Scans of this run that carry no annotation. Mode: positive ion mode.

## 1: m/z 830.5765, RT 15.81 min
184.1662 95
570.7573 57
645.6768 55
685.5831 67
743.5851 89
745.7111 34
748.6359 81
771.5916 82
812.7869 100
813.6621 41

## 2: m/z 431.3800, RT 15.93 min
164.1055 14
165.0780 100
166.0615 78
167.0377 43
205.0914 18
206.0970 21
402.3461 32
403.3257 29
412.3571 23
413.3331 45

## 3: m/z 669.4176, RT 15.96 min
311.1839 30
510.8446 17
544.3223 18
606.2390 17
609.2498 34
610.7249 34
611.5057 100
632.5396 17
651.4609 98
652.5243 20

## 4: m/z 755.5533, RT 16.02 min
184.0733 100
185.0770 11
514.4593 14
570.5471 6
638.4518 17
697.5253 4

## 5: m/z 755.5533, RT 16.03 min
184.0453 23
570.5516 100
697.5709 41

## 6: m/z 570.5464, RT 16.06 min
123.0579 5
135.0395 9
137.0758 5
149.1378 5
225.1812 47
254.2907 19
271.3352 4
272.2833 100
328.3339 15
496.5424 14

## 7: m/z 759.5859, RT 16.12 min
184.0061 69
503.3461 25
570.6773 100
638.5745 22
697.5513 24
699.5681 33
700.2737 16
741.5047 65
742.4927 26
750.6176 18

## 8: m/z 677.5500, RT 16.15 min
184.0127 100
185.0171 38
186.0002 17
659.5332 16

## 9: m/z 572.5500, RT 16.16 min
225.1983 37
226.2134 29
254.3004 17
255.2710 16
272.3206 72
273.3146 83
274.3096 8
329.3216 13
497.5737 18
572.5545 100

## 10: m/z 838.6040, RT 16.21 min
184.0923 5
549.1823 4
653.4719 8
698.3751 6
756.4496 4
779.5420 12
780.6111 27
802.5390 100
805.7930 4
806.6455 27

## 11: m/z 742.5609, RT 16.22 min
184.0104 22
570.5652 19
618.4689 42
619.4358 100
683.2130 16
684.2911 7
687.0123 3
697.5578 8
698.5343 8
724.6348 7

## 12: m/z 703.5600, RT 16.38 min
184.0632 100
185.0631 30
186.0583 9
684.6256 5
685.5952 12

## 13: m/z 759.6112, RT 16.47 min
184.0811 20
576.5294 27
664.6796 4
700.4867 100
701.6257 13
715.8090 12
723.7720 5
724.6490 6
730.7301 6
741.3716 7

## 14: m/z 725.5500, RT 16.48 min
146.9818 21
501.4858 4
540.4755 19
541.4785 100
542.4809 40
665.4706 26
666.4743 12

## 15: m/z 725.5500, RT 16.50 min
541.4828 5
664.8840 17
665.5547 100
666.3828 45

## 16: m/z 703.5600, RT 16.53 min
184.0276 100
185.0316 29
186.0460 13
685.5533 13

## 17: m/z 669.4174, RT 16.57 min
283.2641 6
311.3750 5
413.4494 4
545.5876 12
584.2925 10
593.5891 5
609.2944 7
611.3253 100
651.5739 4
660.9893 6

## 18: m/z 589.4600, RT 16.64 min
163.1789 3
263.2329 5
307.3265 5
319.2911 3
507.3666 5
528.7991 5
531.4073 100
570.9216 4
571.7885 5

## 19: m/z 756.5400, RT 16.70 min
184.0142 100
185.0126 23
186.0259 8
571.5555 15
615.4839 4

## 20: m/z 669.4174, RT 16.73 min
371.3968 21
455.2567 15
551.2444 26
571.5115 15
575.4814 15
587.2393 27
609.7692 20
611.2794 100
651.6230 61
652.5057 15

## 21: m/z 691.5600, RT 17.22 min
184.0535 100
185.0390 31
186.0459 12
672.5908 3
673.5557 13

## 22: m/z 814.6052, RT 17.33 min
146.9818 42
152.9026 7
184.0731 72
256.2322 7
366.7126 7
460.0868 7
542.6616 7
609.4852 20
631.4691 100
755.4597 10

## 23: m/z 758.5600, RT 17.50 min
184.0528 100
185.0298 30
186.0443 9

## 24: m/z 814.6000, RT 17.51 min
627.5916 12
628.7214 22
629.5980 100
756.6194 31

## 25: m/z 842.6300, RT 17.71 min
657.5732 4
783.8453 19
784.6730 100
804.6465 69
805.6275 22

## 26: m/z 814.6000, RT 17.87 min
95.0852 5
124.9996 3
184.0733 100
341.3058 10
342.3085 13
343.3111 7
629.5425 25
814.6022 4

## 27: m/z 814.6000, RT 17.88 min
183.9958 4
627.5086 10
628.5599 17
629.5350 100
673.5378 5
756.5059 19

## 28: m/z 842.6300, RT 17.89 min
146.9817 20
184.0732 100
199.0955 7
225.2737 6
380.2578 6
502.3260 7
599.5099 9
600.3113 7
621.4850 22
820.5184 8

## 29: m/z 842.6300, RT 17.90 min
756.5944 24
757.6252 20
771.4928 14
782.5773 34
783.4538 65
784.5721 43
804.6451 100
805.6443 37
810.4911 16
824.5041 27

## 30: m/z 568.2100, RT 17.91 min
237.0687 100
238.0868 38
239.1679 66
311.0971 8
312.2094 4
313.1428 14
373.1994 5
387.2017 4
447.1599 4
550.6750 7

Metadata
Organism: Homo sapiens
MS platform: LTQ Velos ETD
This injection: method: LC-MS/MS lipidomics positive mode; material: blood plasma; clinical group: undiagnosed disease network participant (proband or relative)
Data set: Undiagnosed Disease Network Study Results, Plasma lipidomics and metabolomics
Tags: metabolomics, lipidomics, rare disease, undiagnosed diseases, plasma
